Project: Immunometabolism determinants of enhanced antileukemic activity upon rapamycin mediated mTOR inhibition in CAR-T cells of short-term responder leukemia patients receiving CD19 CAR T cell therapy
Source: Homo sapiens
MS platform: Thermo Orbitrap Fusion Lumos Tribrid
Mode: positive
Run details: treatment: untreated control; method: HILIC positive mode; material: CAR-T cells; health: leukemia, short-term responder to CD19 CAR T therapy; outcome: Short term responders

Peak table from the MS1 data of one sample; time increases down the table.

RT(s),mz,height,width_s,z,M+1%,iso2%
60,163.582,2.5e5,5,-,-,-
60,710.394,2.2e5,3,-,-,-
60,701.313,2.0e5,2,-,-,-
60,772.359,1.6e5,3,-,-,-
61,248.059,9.6e5,5,-,-,-
61,445.120,8.7e5,5,1,41,22
61,72.815,8.6e5,4,-,-,-
61,682.363,4.2e5,5,-,-,-
61,159.325,3.2e5,5,-,-,-
61,678.331,2.5e5,3,-,-,-
61,71.034,2.2e5,3,-,-,-
61,283.175,2.0e5,7,-,-,-
61,847.291,1.6e5,5,-,-,-
61,75.100,1.3e5,46,-,-,-
61,554.176,1.3e6,4,1,44,37
61,297.083,8.4e5,5,-,-,-
61,463.131,5.5e5,3,-,-,-
61,659.287,4.5e5,6,-,-,-
61,579.167,3.3e5,3,-,-,-
61,361.222,3.0e5,3,-,-,-
61,269.248,2.8e5,5,-,-,-
61,300.062,2.8e5,5,-,-,-
61,337.024,2.6e5,5,-,-,-
62,279.232,5.8e5,4,-,-,-
62,149.023,3.8e5,5,-,-,-
62,224.063,1.7e5,5,-,-,-
62,297.243,9.1e5,3,1,21,-
62,263.128,5.7e5,5,-,-,-
62,339.289,4.6e5,6,-,-,-
62,325.274,3.6e5,4,-,-,-
62,331.146,2.9e5,2,-,-,-
62,333.300,2.9e5,4,-,-,-
62,589.327,2.8e5,4,-,-,-
62,219.196,2.5e5,3,-,-,-
62,270.279,2.4e5,3,-,-,-
63,399.193,1.2e6,3,-,-,-
63,269.211,1.0e6,3,-,-,-
63,741.400,8.6e5,4,1,37,-
63,653.300,6.7e5,4,-,-,-
63,385.347,6.5e5,4,-,-,-
